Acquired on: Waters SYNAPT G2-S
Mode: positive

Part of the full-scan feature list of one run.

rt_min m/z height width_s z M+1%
14.63 663.443 3.4e2 11 - -
14.63 536.602 3.2e2 6 - -
14.63 708.585 2.9e2 13 - -
14.63 745.554 2.8e2 6 - -
14.65 542.559 5.6e2 15 - -
14.65 839.693 4.3e2 12 - -
14.65 512.408 4.2e2 28 - -
14.65 199.177 3.6e2 24 - -
14.65 696.637 3.5e2 27 - -
14.66 816.700 4.4e2 24 - -
14.66 563.493 3.8e2 40 - -
14.66 845.666 3.5e2 7 - -
14.66 358.063 3.4e2 7 - -
14.68 839.776 4.1e2 31 - -
14.68 778.643 4.0e2 21 - -
14.68 163.040 3.7e2 35 - -
14.68 259.058 3.3e2 7 - -
14.70 841.660 5.9e2 6 - -
14.70 393.242 4.8e2 19 - -
14.70 816.631 4.7e2 7 - -
14.70 531.523 3.5e2 15 - -
14.70 786.595 3.0e2 17 - -
14.70 652.568 2.9e2 6 - -
14.70 151.112 2.9e2 19 - -
14.71 738.611 4.4e2 32 - -
14.71 324.179 3.7e2 10 - -
14.71 603.524 3.5e2 12 1 63
14.71 830.714 3.4e2 16 - -
14.71 618.337 2.9e2 21 - -
14.71 111.090 2.8e2 6 - -
14.73 570.446 4.0e2 22 - -
14.73 310.196 3.9e2 11 - -
14.73 843.727 3.5e2 17 - -
14.73 253.114 3.4e2 15 - -
14.73 580.286 3.3e2 14 - -
14.73 368.421 3.2e2 17 - -
14.75 286.068 4.4e2 37 - -
14.75 614.473 4.3e2 16 - -
14.75 286.308 3.0e2 14 - -
14.77 749.537 4.4e2 37 - -
